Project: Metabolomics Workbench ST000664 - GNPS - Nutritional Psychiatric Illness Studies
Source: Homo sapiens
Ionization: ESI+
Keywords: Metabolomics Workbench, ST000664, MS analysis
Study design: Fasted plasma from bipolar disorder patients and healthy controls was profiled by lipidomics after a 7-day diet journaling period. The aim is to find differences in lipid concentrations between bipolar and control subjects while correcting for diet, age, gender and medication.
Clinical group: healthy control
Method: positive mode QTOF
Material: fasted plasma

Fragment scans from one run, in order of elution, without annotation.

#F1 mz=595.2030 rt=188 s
strong (>30%): 560.4750 578.4874 595.2005
medium (5-30%): 59.0617 401.1985 412.3249 478.3930 542.4653 559.4753 577.4722
weak (<5%): 279.2135 279.2316 280.2238 404.3587 406.3813 464.3823 524.4509 542.4463

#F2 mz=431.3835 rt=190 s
strong (>30%): 195.0351 237.0837
medium (5-30%): 116.9675 244.1976 312.2986

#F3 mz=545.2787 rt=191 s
strong (>30%): 229.0003 435.1665 545.2803
medium (5-30%): 91.0545 152.9805 183.0441 240.0823 379.1030
weak (<5%): 165.0282 272.0491 272.0657

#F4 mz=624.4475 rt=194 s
strong (>30%): 431.3882 624.4492
medium (5-30%): 165.0908 564.2258 607.4151
weak (<5%): 141.0147 430.2784 589.4689 607.4738

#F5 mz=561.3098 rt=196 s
strong (>30%): 217.0181 561.3109
medium (5-30%): 367.2826

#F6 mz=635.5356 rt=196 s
strong (>30%): 635.5312
medium (5-30%): 59.0622 329.2439 355.2155
weak (<5%): 184.0771 217.0185 237.0808 291.1212 293.0062 351.0664 351.3042 351.3111 373.2173 441.3099 517.2496 517.2697 537.8958 538.4360 575.3128

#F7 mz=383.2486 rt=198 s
strong (>30%): 323.2260
medium (5-30%): 324.2320 341.2368 383.2509

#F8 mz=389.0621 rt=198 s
strong (>30%): 195.0356
medium (5-30%): 116.9681 329.2417 371.0581 389.0649
weak (<5%): 134.9776

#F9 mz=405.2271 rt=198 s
strong (>30%): 405.2256
medium (5-30%): 81.0680 116.9683 195.0316 323.2302 345.2176 345.3054 370.3096
weak (<5%): 59.0632 123.0796 133.1048 149.0220 195.1196 211.1677

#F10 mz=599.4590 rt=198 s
strong (>30%): 599.4619
medium (5-30%): 219.1740 220.1774 221.1805
weak (<5%): 526.3296 539.2419 546.4901 581.4532 582.3631 582.3898 582.4287

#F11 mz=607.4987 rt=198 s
strong (>30%): 323.2245 607.4956
medium (5-30%): 341.2351 590.4785
weak (<5%): 413.2617

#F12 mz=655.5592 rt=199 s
strong (>30%): 582.2408 638.3070 655.5598
medium (5-30%): 59.0623 526.1936 581.2411
weak (<5%): 637.3278 638.3603

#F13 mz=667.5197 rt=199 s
strong (>30%): 323.2227 667.5145
medium (5-30%): 309.2124 341.2387 383.2477 607.5002
weak (<5%): 327.2186 625.5160 649.5049

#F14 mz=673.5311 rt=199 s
strong (>30%): 329.2431 673.5352
medium (5-30%): 367.2849 389.2655 548.0143
weak (<5%): 613.4994

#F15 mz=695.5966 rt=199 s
strong (>30%): 351.3087 695.5968
medium (5-30%): 217.0179 411.0470 429.0409 580.5317 635.4620 635.5174
weak (<5%): 329.2427 635.4159

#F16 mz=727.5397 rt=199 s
strong (>30%): 667.5178
medium (5-30%): 309.2116 323.2271 383.2470 443.2672 607.4954 727.5322
weak (<5%): 327.2209 341.2365 401.2550 685.5227

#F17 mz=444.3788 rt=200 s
strong (>30%): 59.0629 324.2279 444.3786
medium (5-30%): 310.2136 323.2247 342.2396 384.2517
weak (<5%): 100.1133 309.2085 328.2274

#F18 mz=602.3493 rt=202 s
strong (>30%): 602.3530
medium (5-30%): 217.0178 221.1743 250.1778 266.1736 408.3076
weak (<5%): 81.0195 166.0224 178.1181 192.1346 206.1505 219.1739 220.1680 222.1846 294.1689 362.3005 384.1869 415.2088 482.2159 500.2306 584.4641 600.4268

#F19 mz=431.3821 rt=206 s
strong (>30%): 195.0362 237.0823 431.3858
medium (5-30%): 116.9679 244.1926
weak (<5%): 59.0620 134.9757 161.0383 163.1513 193.1588 227.1642 244.2442

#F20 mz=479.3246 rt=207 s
strong (>30%): 59.0629 479.3231
medium (5-30%): 314.9930 461.3847
weak (<5%): 140.0689 195.0339 358.9543 443.3854

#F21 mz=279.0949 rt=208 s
strong (>30%): 98.9755 149.0233 158.9970 201.0459 279.0938
medium (5-30%): 159.0322 173.0526 219.0552
weak (<5%): 116.9862 121.0298 154.0767 171.0337 177.0079 177.0395 205.0869 219.0184 219.0926

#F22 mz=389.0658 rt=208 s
strong (>30%): 116.9677 195.0359
medium (5-30%): 371.0537 389.0659
weak (<5%): 134.9771

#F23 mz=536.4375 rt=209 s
strong (>30%): 460.3783 478.3865 536.4417
medium (5-30%): 281.0511 341.0067 442.3670 501.4132 501.4312 503.1088 519.2291 519.4382 519.4592
weak (<5%): 59.0633 140.0656 164.0704 195.0392 299.0661 326.9571 424.3637 435.3305 439.3622 478.2102

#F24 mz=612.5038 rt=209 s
strong (>30%): 595.4824 612.5004
medium (5-30%): 133.0886 279.2314 297.2407 315.2525 357.0663 487.0556 559.4726 577.4769 577.5013 577.5356
weak (<5%): 281.2571 355.0637 405.3807 457.0029 463.4095 499.0922 505.0659 549.4805 594.3713 595.1913

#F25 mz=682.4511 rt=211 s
strong (>30%): 637.3422 682.4466
medium (5-30%): 59.0628 353.1859 581.2297 581.2742 593.3887
weak (<5%): 165.0355 622.1664 637.3056 665.4487

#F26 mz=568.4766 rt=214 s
strong (>30%): 279.2320 515.4440 533.4565 568.4786
medium (5-30%): 133.0891 223.1672 245.2249 265.2134 327.2000 415.3534 469.4316 479.4381 487.4473 497.4351 505.4395 551.4443 551.4635
weak (<5%): 81.0703 89.0611 473.4287 510.2946

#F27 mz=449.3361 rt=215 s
strong (>30%): 59.0626 449.3320
medium (5-30%): 195.0340 279.2422 367.2739 368.3295 372.0959 372.9703 431.4132
weak (<5%): 58.8910

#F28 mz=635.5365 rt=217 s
strong (>30%): 635.5368
medium (5-30%): 59.0621 355.2203
weak (<5%): 177.1092 373.2171 383.2974 555.4507 555.4789 575.1235 575.4096 593.4305 600.4822 618.4446 618.5446

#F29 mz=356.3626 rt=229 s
strong (>30%): 59.0627
medium (5-30%): 161.0994 167.1025 253.1489 297.0056 321.3151 338.2124 339.2876 356.3579
weak (<5%): 249.1815 311.3040

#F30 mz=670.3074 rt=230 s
strong (>30%): 653.2783
medium (5-30%): 541.1588 597.2202 670.3011
weak (<5%): 653.3560

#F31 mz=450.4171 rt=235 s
strong (>30%): 347.3147 415.3545 433.3859
medium (5-30%): 59.0630 89.0609 133.0885 151.0970 341.0526 433.2085
weak (<5%): 60.0649 281.0574 329.3025

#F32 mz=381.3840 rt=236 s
strong (>30%): 260.9578 381.3823
medium (5-30%): 172.9421 200.9705 216.9408 252.9614 318.3078 319.3083 336.3438
weak (<5%): 83.0840 112.9243 214.9611 214.9994 218.9461 325.1961

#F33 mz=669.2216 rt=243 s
strong (>30%): 59.0623 607.1541
medium (5-30%): 219.1750

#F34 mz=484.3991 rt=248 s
strong (>30%): 59.0640 134.0935 403.4002 467.3712
medium (5-30%): 364.2561

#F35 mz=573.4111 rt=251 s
strong (>30%): 573.4042
medium (5-30%): 59.0629
weak (<5%): 195.0388 237.0760 413.2566 459.3421 464.4166 502.4692 537.4232 555.4557 555.4723

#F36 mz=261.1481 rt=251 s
strong (>30%): 98.9760 99.9800 140.0039 141.0054
medium (5-30%): 140.9850 143.0589 158.0172 158.9992 160.0029 177.0066 201.0426 261.1469
weak (<5%): 56.9655

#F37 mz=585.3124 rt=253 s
strong (>30%): 195.0350
medium (5-30%): 116.9659 585.3131

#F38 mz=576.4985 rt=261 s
strong (>30%): 279.2306 559.4689 576.4958
medium (5-30%): 447.3481 523.4498 541.4600
weak (<5%): 453.3638 461.3626

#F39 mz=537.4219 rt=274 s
strong (>30%): 537.4237
medium (5-30%): 59.0622 200.0445 281.0472 282.0555 400.0458 414.0899 417.1608 419.3505
weak (<5%): 195.0342 200.1734 238.9930 376.2841 502.3905 519.4233 520.1425

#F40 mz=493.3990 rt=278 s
strong (>30%): 59.0637 493.4026
medium (5-30%): 307.1180 433.0317 476.3116
weak (<5%): 298.0275

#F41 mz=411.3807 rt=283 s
strong (>30%): 109.1022 217.0187 411.3823
medium (5-30%): 127.1129 149.0236 150.0257 267.2705 293.0057 338.3420 393.3737 394.2346
weak (<5%): 59.0640 67.0556 74.0985

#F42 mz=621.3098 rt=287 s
strong (>30%): 509.1832 565.2460 621.3066
medium (5-30%): 215.1439 223.0525 271.2063 279.1151 335.1777 397.0602 433.1535 453.1222
weak (<5%): 213.1643 241.0629 241.1962 243.1747 297.1251 619.3181

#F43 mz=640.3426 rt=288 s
strong (>30%): 623.3137
medium (5-30%): 455.1284 510.1876 511.1907 566.2495 567.2529 622.3115 640.3409
weak (<5%): 336.1808 454.1258

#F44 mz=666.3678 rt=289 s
strong (>30%): 621.3082 666.3657
medium (5-30%): 509.1853 565.2466

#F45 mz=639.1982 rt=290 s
strong (>30%): 510.1882 566.2500 622.3104
medium (5-30%): 223.0530 279.1156 335.1781 336.1819 453.1230 454.1266 509.1855 565.2465 621.3088
weak (<5%): 271.2070 272.2108 280.1191

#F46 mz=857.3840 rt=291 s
strong (>30%): 237.0841 857.3811
medium (5-30%): 195.0372

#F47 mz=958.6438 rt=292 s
strong (>30%): 621.3073 958.6384
medium (5-30%): 509.1832 565.2520
weak (<5%): 338.3385

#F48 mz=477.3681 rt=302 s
strong (>30%): 59.0634
medium (5-30%): 223.0569 239.1451 279.1169 305.0352 335.1809 361.1009 417.1676 435.1678 460.2825
weak (<5%): 59.0885 149.1267 239.1337

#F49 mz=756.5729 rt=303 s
strong (>30%): 184.0734 545.5121
medium (5-30%): 95.0880 339.3050 341.3241 738.5199
weak (<5%): 133.1028 137.1335 285.2493 313.2923

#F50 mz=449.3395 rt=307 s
strong (>30%): 59.0622 449.3426
medium (5-30%): 195.0328 416.3629 429.3884 431.4044
weak (<5%): 245.1640 255.0051 319.1937 344.9485 389.3305 432.3853

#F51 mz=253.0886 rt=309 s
strong (>30%): 59.0629 116.9679 195.0363
medium (5-30%): 253.0914
weak (<5%): 134.9780 152.9886

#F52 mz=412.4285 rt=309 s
strong (>30%): 59.0628 218.0185 232.9818 293.0029 352.0349
medium (5-30%): 100.1115 217.0182 367.3784 395.3044 395.3665 395.3824
weak (<5%): 149.0201 217.0069 311.0160

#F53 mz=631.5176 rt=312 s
strong (>30%): 376.2601
medium (5-30%): 253.0867 302.1783 358.2480 512.4188 614.4839
weak (<5%): 275.1781 437.3581 530.4279

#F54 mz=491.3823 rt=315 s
strong (>30%): 59.0623 491.3832
medium (5-30%): 149.0949
weak (<5%): 310.8852

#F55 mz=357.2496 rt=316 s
strong (>30%): 348.2427 357.2461
medium (5-30%): 59.0633 118.9217 162.9474 236.2367 320.8714 338.9720
weak (<5%): 71.0874 81.0736 86.0955 163.1447 180.9539 195.0271 222.0215 240.0297 264.2718 281.0468 311.1834 340.2907 340.3428 340.3619

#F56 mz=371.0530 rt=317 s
strong (>30%): 116.9693 195.0362 371.0532
medium (5-30%): 59.0624 134.9789 184.8545 268.2586 268.9448 310.9980 329.0042
weak (<5%): 241.1829 266.9920 353.0414

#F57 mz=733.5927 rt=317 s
strong (>30%): 184.0735 675.5397

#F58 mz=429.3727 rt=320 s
strong (>30%): 165.0900 371.0526 429.3671
medium (5-30%): 59.0640 195.0341 268.2614 411.3639
weak (<5%): 79.0532 81.0692 116.9689 122.0720 127.1085 137.0949 163.0779 163.1113 177.0930 179.1037 261.1937 329.0109 341.1006 353.0478 371.3077

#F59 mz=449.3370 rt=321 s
strong (>30%): 59.0631 449.3366
weak (<5%): 116.9667 125.0605 192.1219 195.0388

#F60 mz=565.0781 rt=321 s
strong (>30%): 371.0531
medium (5-30%): 195.0350 310.9927 329.0060 353.0502 565.0851

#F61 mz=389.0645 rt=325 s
strong (>30%): 195.0362
medium (5-30%): 116.9680 371.0542 389.0625
weak (<5%): 134.9781

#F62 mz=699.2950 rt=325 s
strong (>30%): 184.0737 639.4470 640.4478 654.4772 697.5302
medium (5-30%): 119.0855 195.0290 516.4565 601.5012 640.4752 675.5475

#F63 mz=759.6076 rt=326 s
strong (>30%): 184.0732 701.5557
